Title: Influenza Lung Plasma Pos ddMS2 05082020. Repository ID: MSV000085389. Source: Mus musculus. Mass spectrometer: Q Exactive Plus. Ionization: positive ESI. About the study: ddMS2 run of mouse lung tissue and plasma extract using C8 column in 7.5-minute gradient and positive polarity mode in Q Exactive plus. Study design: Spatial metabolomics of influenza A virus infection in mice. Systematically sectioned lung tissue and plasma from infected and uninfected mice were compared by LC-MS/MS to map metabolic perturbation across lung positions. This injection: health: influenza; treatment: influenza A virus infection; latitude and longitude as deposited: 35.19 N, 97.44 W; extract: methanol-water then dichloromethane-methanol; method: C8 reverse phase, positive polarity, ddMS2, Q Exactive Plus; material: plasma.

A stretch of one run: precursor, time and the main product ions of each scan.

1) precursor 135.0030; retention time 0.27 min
<pre>
(62.9825, 14);
(102.0920, 5);
(103.0951, 20);
(111.9055, 2);
(135.0031, 100)
</pre>

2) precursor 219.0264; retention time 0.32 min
<pre>
(62.9826, 4);
(80.9485, 5);
(82.9455, 100);
(84.0452, 2);
(84.0814, 4);
(86.9934, 2);
(90.9772, 22);
(98.9196, 3);
(144.1025, 2);
(154.9423, 2);
(159.0507, 14);
(160.0606, 2);
(161.0187, 3);
(172.9525, 5);
(177.0616, 6);
(219.0266, 2)
</pre>

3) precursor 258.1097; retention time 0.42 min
<pre>
(60.0816, 8);
(86.0971, 16);
(98.9847, 2);
(104.1075, 100);
(125.0001, 22);
(184.0738, 9);
(258.1104, 30)
</pre>

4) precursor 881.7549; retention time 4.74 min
<pre>
(67.0550, 13);
(69.0706, 12);
(71.0862, 7);
(79.0549, 6);
(79.9421, 4);
(81.0707, 12);
(83.0863, 8);
(93.0702, 7);
(95.0861, 11);
(97.9678, 6);
(97.9738, 5);
(99.9405, 5);
(104.9048, 4);
(109.1022, 6);
(184.0735, 9);
(207.1059, 6);
(207.8379, 6);
(223.8467, 5);
(419.7763, 5);
(460.7066, 5);
(535.4986, 5);
(599.5033, 8);
(881.7575, 100)
</pre>

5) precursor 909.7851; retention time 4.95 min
<pre>
(67.0551, 10);
(69.0706, 10);
(71.0864, 9);
(73.0475, 9);
(76.0704, 4);
(81.0705, 11);
(83.0861, 4);
(89.0600, 4);
(91.0580, 12);
(95.0861, 12);
(101.0809, 4);
(101.0884, 6);
(104.1072, 9);
(105.0702, 4);
(114.0738, 5);
(220.0395, 4);
(225.0424, 4);
(283.0191, 7);
(299.0593, 4);
(306.9812, 4);
(376.3033, 4);
(535.0223, 5);
(625.5079, 5);
(649.5129, 5);
(771.8019, 4);
(909.7958, 100)
</pre>

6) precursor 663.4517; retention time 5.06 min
<pre>
(55.0298, 4);
(57.0707, 56);
(71.0677, 4);
(91.0550, 8);
(105.0703, 3);
(147.1176, 8);
(151.8910, 2);
(153.0709, 3);
(233.0368, 3);
(251.0474, 17);
(327.0780, 100);
(327.1175, 4);
(383.1407, 93);
(439.2037, 93);
(439.2639, 5);
(495.2661, 71);
(551.3295, 77);
(551.4080, 3);
(607.3923, 77);
(663.4545, 19)
</pre>

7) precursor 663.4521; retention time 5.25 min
<pre>
(55.0299, 3);
(57.0707, 54);
(91.0547, 7);
(147.1171, 8);
(153.0698, 2);
(233.0363, 5);
(251.0470, 18);
(327.0782, 100);
(383.1409, 71);
(383.1916, 2);
(439.2036, 83);
(495.2663, 68);
(551.3297, 79);
(607.3922, 74);
(663.4550, 20)
</pre>

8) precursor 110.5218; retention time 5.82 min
<pre>
(72.9378, 2);
(77.9993, 5);
(78.9994, 5);
(87.0046, 45);
(88.0048, 100);
(96.0098, 7);
(97.0100, 59);
(106.0153, 3)
</pre>

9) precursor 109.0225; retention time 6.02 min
<pre>
(70.9426, 3);
(71.9410, 2);
(74.9983, 4);
(77.0018, 13);
(86.0070, 100);
(88.9529, 2);
(95.0122, 12);
(98.0139, 9);
(109.0228, 4)
</pre>

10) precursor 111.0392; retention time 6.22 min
<pre>
(56.9656, 8);
(60.0452, 6);
(78.9993, 5);
(79.0186, 4);
(87.0046, 17);
(88.0048, 100);
(96.0099, 2);
(97.0101, 64);
(99.0138, 3);
(106.0155, 3)
</pre>

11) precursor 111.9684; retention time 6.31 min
<pre>
(70.9425, 19);
(79.9972, 4);
(88.0048, 7);
(88.9530, 5);
(89.0026, 100);
(97.0101, 5);
(98.0078, 62);
(107.0131, 4);
(111.9690, 4)
</pre>

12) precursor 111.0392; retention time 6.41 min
<pre>
(56.9657, 7);
(60.0452, 4);
(78.9992, 3);
(87.0047, 17);
(88.0048, 100);
(97.0101, 57);
(99.0142, 2);
(106.0154, 4)
</pre>

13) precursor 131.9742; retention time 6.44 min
<pre>
(56.9658, 2);
(57.9955, 2);
(71.9302, 3);
(72.9303, 3);
(72.9378, 7);
(78.9977, 5);
(80.9935, 3);
(86.0606, 3);
(86.0971, 28);
(90.9039, 48);
(90.9408, 2);
(90.9484, 3);
(97.0082, 10);
(99.0038, 53);
(107.9507, 3);
(108.9143, 6);
(113.9639, 7);
(122.0196, 100);
(125.9613, 3);
(126.9611, 3)
</pre>

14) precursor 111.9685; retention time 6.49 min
<pre>
(70.9425, 26);
(79.9970, 3);
(88.0049, 7);
(88.9529, 10);
(89.0025, 100);
(97.0101, 6);
(98.0078, 57);
(107.0131, 4);
(111.9687, 4)
</pre>

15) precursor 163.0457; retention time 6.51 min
<pre>
(80.9457, 23);
(84.9603, 4);
(98.9561, 8);
(107.0494, 3);
(116.9666, 49);
(122.0194, 6);
(138.0344, 7);
(139.9823, 79);
(140.0300, 100);
(163.0460, 44)
</pre>

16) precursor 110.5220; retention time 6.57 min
<pre>
(56.9656, 3);
(72.9378, 5);
(77.9994, 12);
(87.0047, 100);
(88.0048, 33);
(90.9482, 3);
(96.0099, 13);
(97.0101, 17)
</pre>

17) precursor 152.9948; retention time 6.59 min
<pre>
(55.0550, 2);
(67.0550, 2);
(69.0706, 2);
(70.9425, 78);
(79.0550, 4);
(83.0498, 10);
(88.9529, 27);
(93.0705, 4);
(97.0653, 2);
(106.9637, 3);
(107.0861, 4);
(111.0444, 3);
(111.9688, 100);
(129.9792, 38);
(152.9953, 3)
</pre>

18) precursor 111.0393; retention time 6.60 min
<pre>
(56.9656, 8);
(60.0452, 6);
(78.9993, 4);
(79.0186, 2);
(87.0047, 8);
(88.0048, 100);
(97.0100, 56);
(106.0153, 3)
</pre>

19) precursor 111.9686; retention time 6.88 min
<pre>
(56.0504, 2);
(56.9656, 4);
(70.9425, 38);
(79.9973, 4);
(84.0451, 4);
(84.0815, 6);
(88.0049, 7);
(88.9530, 19);
(89.0026, 100);
(94.0658, 2);
(95.0246, 5);
(97.0104, 4);
(98.0078, 73);
(106.9633, 2);
(107.0131, 5);
(111.9687, 5)
</pre>

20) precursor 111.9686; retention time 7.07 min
<pre>
(56.0503, 2);
(56.9655, 4);
(57.0456, 2);
(67.0551, 2);
(68.0502, 2);
(70.0658, 3);
(70.9426, 36);
(79.9973, 3);
(84.0448, 3);
(84.0814, 5);
(88.0048, 9);
(88.9530, 20);
(89.0025, 100);
(94.0658, 3);
(95.0245, 4);
(97.0101, 5);
(98.0078, 72);
(106.9630, 5);
(107.0129, 5);
(111.9686, 6)
</pre>

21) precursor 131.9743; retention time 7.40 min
<pre>
(60.9872, 2);
(72.0816, 2);
(72.9306, 2);
(78.9978, 4);
(80.9935, 5);
(86.0603, 2);
(86.0970, 22);
(90.9038, 34);
(90.9479, 2);
(97.0082, 10);
(99.0038, 54);
(104.0090, 2);
(108.9144, 4);
(122.0196, 100)
</pre>

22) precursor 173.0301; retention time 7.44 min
<pre>
(51.9409, 2);
(67.0550, 3);
(70.9404, 2);
(72.9378, 20);
(89.9405, 4);
(90.9038, 75);
(90.9483, 23);
(95.0862, 3);
(98.9848, 2);
(99.0038, 7);
(102.9488, 2);
(107.9507, 6);
(108.9141, 9);
(108.9514, 2);
(108.9588, 3);
(109.1016, 3);
(113.9643, 5);
(122.0196, 26);
(125.9614, 5);
(130.9666, 7);
(131.9301, 48);
(131.9518, 4);
(131.9753, 22);
(132.0040, 8);
(148.9774, 7);
(149.9407, 100);
(149.9601, 20);
(149.9792, 5);
(149.9840, 5);
(150.0145, 28);
(154.9417, 2);
(154.9905, 4);
(167.9513, 5);
(167.9718, 7)
</pre>

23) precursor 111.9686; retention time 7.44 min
<pre>
(56.0502, 3);
(56.9656, 4);
(67.0550, 3);
(68.0502, 3);
(70.9425, 34);
(79.9974, 2);
(84.0451, 4);
(84.0815, 4);
(88.0047, 8);
(88.9529, 16);
(89.0025, 100);
(94.0658, 3);
(95.0245, 6);
(97.0101, 5);
(98.0078, 76);
(106.9638, 2);
(107.0131, 4);
(111.9688, 4)
</pre>

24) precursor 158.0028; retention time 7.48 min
<pre>
(53.9398, 3);
(54.9477, 7);
(57.0707, 2);
(60.0451, 5);
(70.9424, 14);
(74.0243, 4);
(74.9384, 2);
(78.9977, 20);
(80.9456, 10);
(88.9529, 9);
(95.0497, 2);
(97.0081, 59);
(98.9563, 4);
(102.0919, 5);
(106.9924, 54);
(111.9688, 43);
(112.0760, 5);
(113.0602, 7);
(113.9839, 2);
(116.9667, 25);
(125.0028, 100);
(129.9791, 23);
(139.9636, 3);
(139.9824, 23);
(147.9899, 6);
(148.0185, 2)
</pre>
